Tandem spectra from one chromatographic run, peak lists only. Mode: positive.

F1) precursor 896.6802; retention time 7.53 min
m/z 184.0714 (147)
m/z 691.5921 (44)
m/z 691.6141 (82)
m/z 713.5370 (30)
m/z 713.5878 (189)
m/z 811.6130 (75)
m/z 813.6467 (37)
m/z 837.5773 (749)
m/z 838.6306 (999)
m/z 893.7424 (48)

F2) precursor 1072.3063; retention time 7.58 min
m/z 221.0840 (17)
m/z 223.0635 (14)
m/z 266.9995 (25)
m/z 281.0514 (80)
m/z 295.1037 (9)
m/z 297.0827 (19)
m/z 341.0180 (76)
m/z 355.0703 (263)
m/z 371.1018 (270)
m/z 415.0367 (15)
m/z 429.0885 (191)
m/z 445.1201 (201)
m/z 503.1081 (103)
m/z 519.1392 (41)
m/z 577.1256 (29)
m/z 593.1597 (8)
m/z 667.1768 (9)
m/z 799.1804 (10)
m/z 815.2152 (12)
m/z 1021.2356 (15)
m/z 1037.2690 (216)
m/z 1072.3042 (999)

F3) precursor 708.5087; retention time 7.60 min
m/z 88.1125 (20)
m/z 439.2142 (40)
m/z 495.2645 (195)
m/z 551.3276 (235)
m/z 567.5665 (45)
m/z 607.3884 (277)
m/z 663.4507 (554)
m/z 667.2403 (283)
m/z 708.5081 (999)

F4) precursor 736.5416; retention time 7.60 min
m/z 74.0988 (240)
m/z 100.1150 (73)
m/z 118.0882 (136)
m/z 184.0753 (291)
m/z 185.0752 (162)
m/z 327.0749 (48)
m/z 347.2090 (49)
m/z 367.3410 (51)
m/z 369.3302 (102)
m/z 369.3515 (999)
m/z 387.2866 (78)
m/z 415.3297 (81)
m/z 431.2795 (69)
m/z 439.3029 (166)
m/z 491.3688 (366)
m/z 547.4822 (124)
m/z 575.4989 (715)
m/z 611.2486 (163)
m/z 701.4006 (70)
m/z 701.5499 (227)
m/z 719.5562 (142)
m/z 719.5883 (35)
m/z 734.2407 (143)

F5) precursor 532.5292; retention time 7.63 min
m/z 89.0616 (71)
m/z 115.0236 (66)
m/z 133.0903 (35)
m/z 143.0164 (296)
m/z 151.0958 (328)
m/z 161.0273 (47)
m/z 329.2113 (365)
m/z 333.2962 (81)
m/z 515.3631 (58)
m/z 515.4111 (999)
m/z 532.5340 (707)

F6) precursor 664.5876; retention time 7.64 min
m/z 280.2702 (5)
m/z 281.2900 (19)
m/z 282.2650 (6)
m/z 282.2882 (20)
m/z 299.3130 (6)
m/z 309.3253 (7)
m/z 310.3092 (20)
m/z 327.3384 (14)
m/z 328.0740 (12)
m/z 377.2530 (18)
m/z 495.2655 (46)
m/z 496.2661 (61)
m/z 551.3250 (11)
m/z 551.3566 (16)
m/z 552.3204 (38)
m/z 552.3432 (28)
m/z 565.5616 (154)
m/z 601.5219 (7)
m/z 607.3929 (6)
m/z 608.3873 (71)
m/z 608.4222 (6)
m/z 628.6010 (7)
m/z 629.5348 (69)
m/z 629.5768 (6)
m/z 646.6116 (40)
m/z 647.5497 (7)
m/z 662.4446 (15)
m/z 664.5820 (999)

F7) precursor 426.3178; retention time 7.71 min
m/z 86.0957 (8)
m/z 100.1130 (8)
m/z 118.9294 (6)
m/z 121.0964 (11)
m/z 136.9301 (14)
m/z 162.9470 (125)
m/z 163.9533 (10)
m/z 184.0748 (19)
m/z 222.0169 (45)
m/z 240.0295 (6)
m/z 264.2705 (138)
m/z 294.1887 (7)
m/z 294.2189 (10)
m/z 307.2060 (21)
m/z 382.1593 (11)
m/z 391.3383 (12)
m/z 417.3186 (186)
m/z 426.3192 (999)

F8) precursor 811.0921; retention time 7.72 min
m/z 184.0733 (195)
m/z 626.5826 (124)
m/z 627.5873 (637)
m/z 628.5751 (36)
m/z 750.5766 (160)
m/z 751.5775 (999)
m/z 787.6708 (38)

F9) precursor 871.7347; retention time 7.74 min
m/z 184.0731 (168)
m/z 813.6819 (999)
m/z 871.7297 (148)

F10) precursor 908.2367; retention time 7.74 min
m/z 207.0315 (8)
m/z 223.0654 (15)
m/z 266.9993 (19)
m/z 281.0514 (61)
m/z 297.0816 (27)
m/z 341.0185 (63)
m/z 355.0707 (196)
m/z 371.1007 (216)
m/z 415.0412 (13)
m/z 429.0879 (114)
m/z 445.1183 (136)
m/z 503.1054 (19)
m/z 519.1200 (9)
m/z 519.1427 (17)
m/z 521.1140 (8)
m/z 849.6577 (18)
m/z 908.2338 (999)

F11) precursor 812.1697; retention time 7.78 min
m/z 184.0731 (999)
m/z 185.0789 (62)
m/z 264.2685 (47)
m/z 265.2764 (31)
m/z 612.6082 (42)
m/z 613.6041 (60)
m/z 626.5810 (88)
m/z 627.5845 (90)
m/z 628.5938 (182)
m/z 629.5626 (43)
m/z 630.6149 (30)
m/z 631.6135 (47)
m/z 652.5954 (119)
m/z 653.6014 (77)
m/z 750.5364 (32)
m/z 750.5818 (162)
m/z 751.5825 (187)
m/z 752.5854 (216)
m/z 753.5258 (32)
m/z 776.5988 (197)
m/z 777.5925 (116)
m/z 787.6695 (586)
m/z 788.6654 (587)
m/z 793.6763 (213)
m/z 794.6735 (38)
m/z 809.6530 (817)
m/z 810.6537 (700)
m/z 812.1594 (651)

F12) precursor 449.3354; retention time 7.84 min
m/z 59.0626 (708)
m/z 100.1176 (80)
m/z 306.1889 (35)
m/z 366.1887 (114)
m/z 419.3193 (204)
m/z 449.3363 (999)

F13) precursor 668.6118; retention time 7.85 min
m/z 83.0879 (29)
m/z 100.1133 (350)
m/z 311.2865 (17)
m/z 312.2958 (67)
m/z 668.6164 (999)

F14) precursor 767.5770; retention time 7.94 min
m/z 86.1019 (6)
m/z 100.1078 (10)
m/z 184.0723 (117)
m/z 185.0696 (9)
m/z 185.0869 (9)
m/z 580.5460 (8)
m/z 582.5558 (17)
m/z 648.4430 (44)
m/z 708.4976 (179)
m/z 767.5683 (999)

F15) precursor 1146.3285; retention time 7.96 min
m/z 221.0836 (14)
m/z 223.0628 (8)
m/z 266.9984 (17)
m/z 281.0505 (49)
m/z 295.1021 (7)
m/z 297.0834 (13)
m/z 341.0175 (49)
m/z 355.0693 (184)
m/z 369.1218 (6)
m/z 371.1007 (193)
m/z 415.0366 (10)
m/z 429.0881 (166)
m/z 445.1191 (148)
m/z 503.1068 (63)
m/z 519.1351 (30)
m/z 577.1241 (16)
m/z 651.1431 (11)
m/z 741.1872 (7)
m/z 873.1995 (7)
m/z 889.2319 (9)
m/z 1095.2511 (14)
m/z 1111.2850 (175)
m/z 1146.3203 (999)

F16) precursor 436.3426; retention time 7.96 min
m/z 85.1029 (20)
m/z 113.1345 (46)
m/z 149.0242 (507)
m/z 167.0344 (78)
m/z 279.1592 (55)
m/z 353.1820 (62)
m/z 353.2210 (40)
m/z 391.2807 (486)
m/z 419.3229 (67)
m/z 427.3203 (68)
m/z 436.3472 (999)

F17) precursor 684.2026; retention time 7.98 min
m/z 147.0649 (17)
m/z 207.0312 (30)
m/z 221.0833 (51)
m/z 266.9992 (30)
m/z 281.0506 (37)
m/z 295.1024 (13)
m/z 324.9868 (11)
m/z 341.0171 (225)
m/z 355.0695 (145)
m/z 400.9836 (27)
m/z 429.0881 (313)
m/z 489.0545 (13)
m/z 684.2012 (999)

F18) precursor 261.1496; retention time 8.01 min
m/z 98.9749 (999)
m/z 99.9824 (139)
m/z 140.0015 (612)
m/z 141.0068 (149)
m/z 141.0314 (99)
m/z 158.9996 (369)
m/z 159.0341 (311)
m/z 160.0055 (35)
m/z 160.0299 (123)
m/z 160.0464 (247)
m/z 200.0582 (197)

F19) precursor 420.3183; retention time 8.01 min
m/z 71.0884 (13)
m/z 84.0854 (10)
m/z 86.0962 (15)
m/z 136.9308 (31)
m/z 149.0253 (26)
m/z 162.9465 (141)
m/z 222.0144 (39)
m/z 250.2438 (12)
m/z 264.2689 (74)
m/z 281.0065 (26)
m/z 282.9638 (40)
m/z 288.0798 (9)
m/z 313.0062 (120)
m/z 325.0419 (119)
m/z 337.2210 (29)
m/z 362.2247 (40)
m/z 392.3157 (31)
m/z 403.1352 (21)
m/z 403.1447 (31)
m/z 411.3142 (286)
m/z 420.3187 (999)

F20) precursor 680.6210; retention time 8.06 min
m/z 59.0631 (279)
m/z 380.2834 (63)
m/z 382.3077 (31)
m/z 439.1938 (32)
m/z 495.2592 (83)
m/z 495.2800 (37)
m/z 551.3303 (209)
m/z 607.3939 (259)
m/z 663.4547 (999)

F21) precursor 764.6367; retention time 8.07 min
m/z 102.1293 (43)
m/z 184.0725 (193)
m/z 185.0755 (75)
m/z 282.2816 (131)
m/z 306.2783 (118)
m/z 361.2692 (53)
m/z 385.2737 (67)
m/z 465.3589 (89)
m/z 467.3709 (507)
m/z 491.3710 (887)
m/z 493.3936 (61)
m/z 575.4997 (590)
m/z 579.5329 (999)
m/z 603.5314 (70)
m/z 640.5999 (83)
m/z 643.5345 (32)
m/z 705.4802 (64)
m/z 747.5991 (55)

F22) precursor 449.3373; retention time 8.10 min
m/z 59.0637 (736)
m/z 84.0813 (25)
m/z 419.3180 (38)
m/z 449.3373 (999)

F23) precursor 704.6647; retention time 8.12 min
m/z 59.0623 (74)
m/z 184.0713 (266)
m/z 185.0743 (28)
m/z 318.2159 (31)
m/z 335.2165 (11)
m/z 336.2147 (27)
m/z 337.2715 (22)
m/z 369.3510 (88)
m/z 370.3606 (87)
m/z 563.5440 (21)
m/z 628.6232 (11)
m/z 644.5165 (22)
m/z 687.5602 (31)
m/z 704.6647 (999)

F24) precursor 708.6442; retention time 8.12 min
m/z 59.0710 (12)
m/z 83.0884 (18)
m/z 88.0773 (82)
m/z 88.1128 (119)
m/z 100.1133 (180)
m/z 184.0748 (12)
m/z 236.2392 (14)
m/z 250.2571 (16)
m/z 264.2691 (11)
m/z 369.3528 (11)
m/z 495.2621 (34)
m/z 495.2873 (15)
m/z 551.3245 (125)
m/z 590.5872 (49)
m/z 591.5836 (128)
m/z 591.6062 (16)
m/z 593.5676 (22)
m/z 607.3857 (52)
m/z 607.4039 (17)
m/z 607.4280 (17)
m/z 609.5979 (44)
m/z 648.5033 (34)
m/z 651.2039 (23)
m/z 663.4297 (23)
m/z 663.4525 (216)
m/z 667.2371 (17)
m/z 673.6528 (23)
m/z 708.6462 (999)

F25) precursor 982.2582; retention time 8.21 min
m/z 223.0603 (8)
m/z 266.9997 (21)
m/z 281.0496 (51)
m/z 297.0819 (12)
m/z 341.0193 (67)
m/z 355.0702 (155)
m/z 371.1010 (171)
m/z 415.0273 (6)
m/z 429.0907 (76)
m/z 445.1203 (124)
m/z 503.0986 (20)
m/z 519.1386 (32)
m/z 521.1125 (7)
m/z 593.1620 (5)
m/z 982.2576 (999)

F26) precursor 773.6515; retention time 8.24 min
m/z 184.0733 (71)
m/z 264.2699 (33)
m/z 392.3840 (37)
m/z 614.6207 (193)
m/z 632.6307 (626)
m/z 712.6173 (24)
m/z 755.6362 (78)
m/z 773.6478 (999)

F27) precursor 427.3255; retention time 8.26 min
m/z 83.0856 (15)
m/z 88.1198 (13)
m/z 100.1145 (16)
m/z 118.9205 (27)
m/z 162.9488 (135)
m/z 184.0743 (27)
m/z 222.0220 (62)
m/z 264.2704 (123)
m/z 286.7029 (28)
m/z 308.2048 (12)
m/z 308.2270 (12)
m/z 418.3210 (346)
m/z 427.3278 (999)

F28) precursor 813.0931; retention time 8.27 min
m/z 184.0738 (34)
m/z 264.2680 (309)
m/z 282.2789 (30)
m/z 614.6243 (125)
m/z 616.6389 (34)
m/z 632.6344 (428)
m/z 650.6418 (56)
m/z 794.6840 (999)
m/z 795.6918 (55)

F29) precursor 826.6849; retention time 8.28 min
m/z 184.0731 (421)
m/z 654.6144 (115)
m/z 778.6050 (268)
m/z 815.6960 (999)

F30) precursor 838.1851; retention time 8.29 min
m/z 654.6132 (673)
m/z 655.6178 (107)
m/z 778.6069 (999)
m/z 779.6137 (233)
m/z 838.1804 (178)

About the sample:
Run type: pooled QC
Method: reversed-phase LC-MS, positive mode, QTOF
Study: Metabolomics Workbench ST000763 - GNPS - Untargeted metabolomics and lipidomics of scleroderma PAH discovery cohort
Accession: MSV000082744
